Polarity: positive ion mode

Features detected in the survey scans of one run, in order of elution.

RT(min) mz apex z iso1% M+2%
15.02 100.961 1.6e1 - - -
15.02 149.027 1.1e1 - - -
15.02 366.317 1.0e1 - - -
15.02 128.031 7.9e0 - - -
15.02 111.518 7.3e0 - - -
15.02 483.820 7.1e0 - - -
15.02 247.885 5.1e0 - - -
15.02 707.484 4.1e0 - - -
15.03 482.403 2.4e1 - - -
15.03 336.315 1.1e1 - - -
15.03 114.071 5.1e0 - - -
15.05 245.883 2.8e1 - - -
15.05 108.516 1.4e1 - - -
15.07 699.295 1.6e1 - - -
15.07 135.973 1.4e1 - - -
15.07 246.885 1.2e1 - - -
15.07 421.340 8.1e0 - - -
15.07 389.811 4.1e0 - - -
15.08 659.537 9.1e0 - - -
15.10 139.984 2.2e1 - - -
15.10 141.990 1.1e1 - - -
15.10 170.095 1.1e1 - - -
15.10 270.278 1.0e1 - - -
15.10 928.255 9.1e0 - - -
15.12 482.823 1.4e1 - - -
15.12 283.271 1.0e1 - - -
15.13 102.507 1.3e1 - - -
15.13 114.960 1.0e1 - - -
15.13 402.833 6.1e0 - - -
15.13 100.190 5.1e0 - - -
15.13 100.470 4.8e0 - - -
15.15 136.020 9.1e0 - - -
15.15 730.557 8.1e0 - - -
15.17 672.517 1.5e1 - - -
15.17 137.967 1.2e1 - - -
15.17 669.279 9.1e0 - - -
15.17 540.427 5.1e0 - - -
15.19 702.547 2.0e1 - - -
15.19 391.284 1.9e1 - - -
15.19 482.833 1.2e1 - - -
15.20 102.092 1.8e1 - - -
15.20 183.964 1.1e1 - - -
15.22 927.248 1.6e1 - - -
15.22 185.924 5.1e0 - - -
15.24 147.937 2.4e1 - - -
15.24 570.469 2.3e1 - - -
15.24 746.547 1.3e1 - - -
15.25 628.491 1.4e1 - - -
15.25 112.967 9.1e0 - - -
15.25 672.415 6.1e0 - - -
15.27 790.601 1.0e1 - - -
15.27 112.518 5.1e0 - - -
15.29 539.146 2.7e1 - - -
15.29 139.988 2.4e1 - - -
15.29 228.194 1.1e1 - - -
15.29 571.453 1.0e1 - - -
15.29 223.065 1.0e1 - - -
15.29 297.080 7.1e0 - - -
15.30 526.431 2.7e1 - - -
15.30 928.250 1.0e1 1 70 -
15.30 247.883 9.1e0 - - -
15.30 156.993 8.1e0 - - -
15.30 379.310 7.0e0 - - -
15.32 699.303 1.6e1 - - -
15.32 172.986 1.6e1 - - -
15.32 119.961 9.1e0 - - -
15.32 752.509 9.1e0 - - -
15.34 144.982 1.7e1 - - -
15.34 391.278 1.7e1 - - -
15.34 103.958 1.1e1 - - -
15.36 141.959 2.7e1 - - -
15.36 658.519 2.6e1 - - -
15.36 270.279 1.5e1 - - -
15.36 187.929 7.1e0 - - -
15.37 570.454 3.0e1 - - -
15.37 149.029 1.3e1 - - -
15.37 527.433 8.1e0 - - -
15.39 927.255 1.8e1 - - -
15.39 746.564 1.2e1 - - -
15.39 438.367 1.2e1 - - -
15.39 422.376 1.1e1 - - -
15.39 108.519 7.1e0 - - -
15.39 128.032 7.1e0 - - -
15.39 124.089 5.1e0 - - -
15.41 427.375 1.6e1 - - -
15.41 135.972 1.6e1 - - -
15.41 170.095 1.5e1 - - -
15.41 716.205 1.0e1 - - -
15.41 291.254 8.1e0 - - -
15.42 440.354 1.3e1 - - -
15.42 377.315 5.0e0 - - -
15.44 778.552 1.2e1 - - -
15.44 172.989 1.2e1 - - -
15.44 114.963 8.1e0 - - -
15.46 742.535 1.0e1 - - -
15.46 136.021 8.1e0 - - -
15.46 678.252 5.1e0 - - -
15.47 149.935 2.4e1 - - -
15.49 715.198 2.5e1 - - -
15.49 658.515 2.5e1 1 40 -
15.49 537.167 1.3e1 - - -
15.49 572.446 8.1e0 - - -
15.51 236.172 9.1e0 - - -
15.51 443.333 7.1e0 - - -
15.51 336.319 6.1e0 - - -
15.53 112.017 2.7e1 - - -
15.54 768.564 2.1e1 - - -
15.54 106.909 1.1e1 - - -
15.54 371.307 1.0e1 - - -
15.54 246.882 7.2e0 - - -
15.54 111.522 6.1e0 - - -
15.56 702.536 2.3e1 - - -
15.56 717.529 1.1e1 - - -
15.56 677.449 6.1e0 - - -
15.56 628.479 6.1e0 - - -
15.58 171.147 1.5e1 - - -
15.58 571.463 1.2e1 - - -
15.59 732.560 1.8e1 - - -
15.59 611.184 1.2e1 - - -
15.61 145.955 2.7e1 - - -
15.61 791.213 1.3e1 - - -
15.61 454.384 1.0e1 - - -
15.61 483.403 9.1e0 - - -
15.61 366.314 6.1e0 - - -
15.61 112.971 5.1e0 - - -
15.63 785.585 1.2e1 - - -
15.63 760.546 6.1e0 - - -
15.63 729.513 5.1e0 - - -
15.63 281.042 3.9e0 - - -
15.63 102.008 3.1e0 - - -
15.64 699.306 2.4e1 - - -
15.64 485.412 1.9e1 - - -
15.64 113.962 1.4e1 - - -
15.64 186.981 8.6e0 - - -
15.64 639.170 5.1e0 - - -
15.66 794.581 1.9e1 - - -
15.66 482.834 1.6e1 - - -
15.66 223.987 1.5e1 - - -
15.66 429.399 1.4e1 - - -
15.66 340.356 1.2e1 - - -
15.66 438.377 1.2e1 - - -
15.66 297.079 8.1e0 - - -
15.68 144.982 1.4e1 - - -
15.68 102.131 1.0e1 - - -
15.70 482.408 2.3e1 - - -
15.70 170.096 1.8e1 - - -
15.70 615.486 1.4e1 - - -
15.70 186.975 1.2e1 - - -
15.70 102.127 1.1e1 - - -
15.70 520.146 6.1e0 - - -
15.71 140.996 1.3e1 - - -
15.71 498.411 1.2e1 - - -
15.71 149.021 1.1e1 - - -
15.73 746.555 1.8e1 - - -
15.73 101.008 1.6e1 - - -
15.73 108.908 9.8e0 - - -
15.73 340.347 7.1e0 - - -
15.75 184.984 2.2e1 - - -
15.75 758.564 1.9e1 - - -
15.75 136.021 1.1e1 - - -
15.75 103.090 7.1e0 - - -
15.75 106.907 7.1e0 - - -
15.76 784.587 2.7e1 - - -
15.76 410.350 1.1e1 - - -
15.76 612.184 1.0e1 - - -
15.78 410.929 2.9e1 - - -
15.78 182.965 2.8e1 - - -
15.78 282.281 2.3e1 - - -
15.78 610.184 2.2e1 - - -
15.78 407.930 1.7e1 - - -
15.78 485.404 1.5e1 - - -
15.78 678.248 5.6e0 - - -
15.80 113.961 1.1e1 - - -
15.81 339.347 2.7e1 - - -
15.81 537.174 1.6e1 - - -
15.81 217.106 6.5e0 - - -
15.83 182.962 2.8e1 - - -
15.83 142.099 8.1e0 - - -
15.85 785.594 1.4e1 - - -
15.85 100.083 6.1e0 - - -
15.87 396.333 1.2e1 - - -
15.87 103.957 1.0e1 - - -
15.87 575.422 9.1e0 - - -
15.87 742.549 8.1e0 - - -
15.88 536.166 2.9e1 - - -
15.88 144.985 1.5e1 - - -
15.88 101.509 1.1e1 - - -
15.88 133.976 1.1e1 - - -
15.88 236.168 1.0e1 - - -
15.88 136.026 9.1e0 - - -
15.88 686.545 6.1e0 - - -
15.90 170.100 1.9e1 - - -
15.90 139.986 1.2e1 - - -
15.90 684.211 9.1e0 - - -
15.92 143.960 2.8e1 - - -
15.92 610.195 2.5e1 - - -
15.92 438.371 1.4e1 - - -
15.92 933.639 1.1e1 - - -
15.92 677.447 7.1e0 - - -
15.93 149.022 1.7e1 - - -
